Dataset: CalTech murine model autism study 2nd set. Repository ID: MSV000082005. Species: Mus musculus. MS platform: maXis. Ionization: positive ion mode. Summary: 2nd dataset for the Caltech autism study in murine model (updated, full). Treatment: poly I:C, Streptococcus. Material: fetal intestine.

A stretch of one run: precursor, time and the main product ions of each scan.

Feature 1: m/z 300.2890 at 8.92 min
#1 (300.2920 100)
#2 (298.3489 11)
#3 (283.2919 4)
#4 (282.2777 23)
#5 (273.2976 5)
#6 (272.3003 23)
#7 (231.0901 3)
#8 (190.9618 3)
#9 (125.1344 3)
#10 (109.1001 3)

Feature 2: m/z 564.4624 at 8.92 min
#1 (564.4641 100)
#2 (482.0945 2)
#3 (371.2620 3)
#4 (331.2195 2)
#5 (321.2092 6)
#6 (271.2824 7)
#7 (270.2817 32)
#8 (270.2405 2)
#9 (265.1444 3)
#10 (175.1094 4)

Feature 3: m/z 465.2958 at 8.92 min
#1 (448.2877 10)
#2 (447.2846 44)
#3 (343.2079 7)
#4 (340.2945 21)
#5 (339.2896 100)
#6 (183.0423 70)
#7 (169.0218 6)
#8 (155.0119 14)
#9 (135.1187 11)
#10 (89.0604 6)

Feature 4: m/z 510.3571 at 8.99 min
#1 (510.3586 100)
#2 (492.3386 33)
#3 (380.7696 19)
#4 (380.2729 31)
#5 (371.7744 28)
#6 (371.2657 29)
#7 (370.3415 18)
#8 (369.3400 77)
#9 (362.2697 10)
#10 (264.2677 11)

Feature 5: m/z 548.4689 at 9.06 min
#1 (548.4681 100)
#2 (536.9854 4)
#3 (527.9905 5)
#4 (501.1329 4)
#5 (271.2819 8)
#6 (270.2802 25)
#7 (270.2521 4)
#8 (220.1798 7)
#9 (219.1739 28)
#10 (203.1421 8)

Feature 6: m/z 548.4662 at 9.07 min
#1 (548.4689 100)
#2 (509.7907 3)
#3 (369.3446 3)
#4 (298.1334 3)
#5 (288.2923 3)
#6 (270.2803 30)
#7 (220.1864 5)
#8 (219.1746 40)
#9 (203.1426 11)
#10 (184.0757 3)

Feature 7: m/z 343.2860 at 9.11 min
#1 (341.2601 11)
#2 (341.2227 11)
#3 (327.1351 7)
#4 (325.2691 8)
#5 (324.6685 8)
#6 (264.2689 100)
#7 (185.9336 9)
#8 (185.0726 9)
#9 (184.0739 100)
#10 (83.0709 6)

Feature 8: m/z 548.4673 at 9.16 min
#1 (548.4687 100)
#2 (369.3513 2)
#3 (311.1859 2)
#4 (288.2895 4)
#5 (270.2798 41)
#6 (220.1779 6)
#7 (219.1743 35)
#8 (203.1449 2)
#9 (184.0729 20)
#10 (124.9980 3)

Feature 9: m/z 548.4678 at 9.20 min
#1 (548.4671 100)
#2 (330.2036 4)
#3 (329.2013 17)
#4 (312.1997 4)
#5 (311.1889 13)
#6 (271.2797 10)
#7 (270.2802 32)
#8 (220.1802 6)
#9 (219.1735 36)
#10 (184.0736 13)

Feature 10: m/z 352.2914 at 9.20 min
#1 (343.7946 11)
#2 (343.2858 29)
#3 (329.1613 29)
#4 (327.1655 14)
#5 (311.1530 25)
#6 (265.2729 12)
#7 (264.2701 43)
#8 (203.0242 14)
#9 (184.0731 100)
#10 (124.9981 16)

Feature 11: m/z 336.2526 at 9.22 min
#1 (334.1674 14)
#2 (330.1978 29)
#3 (329.1977 100)
#4 (316.0078 17)
#5 (311.1919 54)
#6 (306.1562 15)
#7 (268.9564 19)
#8 (249.2183 14)
#9 (167.0186 14)
#10 (121.1017 16)

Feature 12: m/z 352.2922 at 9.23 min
#1 (343.2812 11)
#2 (331.1781 9)
#3 (329.1637 24)
#4 (311.1937 9)
#5 (265.2665 13)
#6 (264.2703 69)
#7 (197.0074 7)
#8 (189.0089 11)
#9 (184.0721 100)
#10 (125.0002 8)

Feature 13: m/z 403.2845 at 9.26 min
#1 (403.2836 100)
#2 (401.2791 27)
#3 (390.7627 19)
#4 (390.2654 9)
#5 (389.7608 13)
#6 (380.7641 20)
#7 (380.2573 12)
#8 (313.2509 21)
#9 (298.2541 11)
#10 (295.2483 16)

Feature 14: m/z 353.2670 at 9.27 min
#1 (353.2681 100)
#2 (351.2295 22)
#3 (343.7921 9)
#4 (343.2829 9)
#5 (331.3086 5)
#6 (265.2764 5)
#7 (264.2686 30)
#8 (185.0721 3)
#9 (184.0734 52)
#10 (125.0029 5)

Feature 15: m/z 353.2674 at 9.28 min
#1 (353.2670 100)
#2 (351.2297 44)
#3 (343.7839 3)
#4 (343.2841 7)
#5 (331.3032 4)
#6 (264.2709 11)
#7 (256.2689 3)
#8 (184.0739 20)
#9 (125.0022 4)
#10 (97.1008 2)

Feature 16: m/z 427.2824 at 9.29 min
#1 (427.2832 100)
#2 (425.3006 5)
#3 (425.1793 5)
#4 (417.7811 6)
#5 (386.1747 5)
#6 (383.1504 7)
#7 (369.2311 4)
#8 (367.1977 16)
#9 (319.1087 5)
#10 (236.0092 5)

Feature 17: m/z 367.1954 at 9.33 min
#1 (367.1942 100)
#2 (331.2118 5)
#3 (329.2452 4)
#4 (259.1704 3)
#5 (227.0571 3)
#6 (184.0782 4)
#7 (159.1161 3)
#8 (133.0904 3)
#9 (121.1002 5)
#10 (95.0862 3)

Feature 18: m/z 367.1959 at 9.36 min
#1 (367.1927 100)
#2 (329.1361 4)
#3 (267.0856 8)
#4 (266.1500 5)
#5 (264.2693 8)
#6 (228.0742 4)
#7 (184.0740 8)
#8 (156.0027 5)
#9 (138.0564 7)
#10 (119.0869 7)

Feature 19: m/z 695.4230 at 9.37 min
#1 (695.4137 100)
#2 (641.3323 5)
#3 (535.3799 11)
#4 (385.2068 5)
#5 (371.2650 6)
#6 (368.1967 26)
#7 (367.1924 93)
#8 (362.2642 7)
#9 (244.8508 5)
#10 (184.0730 15)

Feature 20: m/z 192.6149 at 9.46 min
#1 (181.1072 100)
#2 (172.1044 31)
#3 (157.0741 22)
#4 (148.0646 15)
#5 (137.0538 30)
#6 (136.0482 21)
#7 (135.1150 21)
#8 (135.0482 17)
#9 (119.0181 14)
#10 (81.0683 23)

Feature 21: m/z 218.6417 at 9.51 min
#1 (217.1030 11)
#2 (216.1376 17)
#3 (207.1339 100)
#4 (167.0219 33)
#5 (150.0156 9)
#6 (149.0141 19)
#7 (131.0024 26)
#8 (112.9902 11)
#9 (109.0978 9)
#10 (95.0844 10)

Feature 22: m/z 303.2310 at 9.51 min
#1 (303.2302 100)
#2 (301.2753 10)
#3 (301.1685 11)
#4 (285.2141 10)
#5 (259.2066 10)
#6 (235.1700 8)
#7 (191.1357 7)
#8 (177.1651 11)
#9 (139.0723 15)
#10 (122.1044 8)

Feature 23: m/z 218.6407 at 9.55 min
#1 (211.9474 18)
#2 (208.1345 12)
#3 (207.1307 100)
#4 (167.0221 57)
#5 (149.0107 78)
#6 (137.0761 9)
#7 (131.0014 41)
#8 (100.9884 18)
#9 (90.9699 10)
#10 (85.1032 14)

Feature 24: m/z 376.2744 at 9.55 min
#1 (376.2739 100)
#2 (357.2983 10)
#3 (357.2322 13)
#4 (340.2210 9)
#5 (339.2917 9)
#6 (339.2229 24)
#7 (321.2144 6)
#8 (265.2511 12)
#9 (247.2413 6)
#10 (244.1509 7)

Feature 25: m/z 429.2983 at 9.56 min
#1 (429.2988 100)
#2 (427.3028 21)
#3 (427.2478 5)
#4 (425.1197 2)
#5 (401.2883 2)
#6 (400.2813 2)
#7 (369.1935 2)
#8 (339.2230 2)
#9 (321.2015 2)
#10 (111.0856 2)

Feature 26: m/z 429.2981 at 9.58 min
#1 (429.2969 100)
#2 (427.3027 29)
#3 (426.8103 6)
#4 (385.2651 3)
#5 (362.9697 3)
#6 (357.2334 2)
#7 (339.2910 4)
#8 (339.2192 3)
#9 (220.9661 3)
#10 (216.0758 2)

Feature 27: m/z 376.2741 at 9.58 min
#1 (376.2703 100)
#2 (357.2982 40)
#3 (357.2387 40)
#4 (340.2037 55)
#5 (339.2903 26)
#6 (339.2205 93)
#7 (265.2516 74)
#8 (208.0468 30)
#9 (154.9988 29)
#10 (143.0688 21)

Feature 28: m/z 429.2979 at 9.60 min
#1 (429.2979 100)
#2 (427.3079 50)
#3 (427.2443 9)
#4 (417.2888 7)
#5 (404.7945 7)
#6 (391.1560 6)
#7 (369.2018 15)
#8 (367.0728 6)
#9 (251.2466 6)
#10 (163.0168 7)

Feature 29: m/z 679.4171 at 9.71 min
#1 (679.4171 100)
#2 (677.4022 5)
#3 (676.9125 2)
#4 (676.4119 2)
#5 (506.2835 2)
#6 (323.1873 1)
#7 (219.1730 2)
#8 (184.0741 19)
#9 (150.1125 1)
#10 (125.0027 1)

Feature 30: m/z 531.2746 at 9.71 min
#1 (531.2697 18)
#2 (474.1830 4)
#3 (397.2018 8)
#4 (348.1961 5)
#5 (307.1186 5)
#6 (263.1292 13)
#7 (133.0640 16)
#8 (120.0900 7)
#9 (119.0853 100)
#10 (119.0649 6)
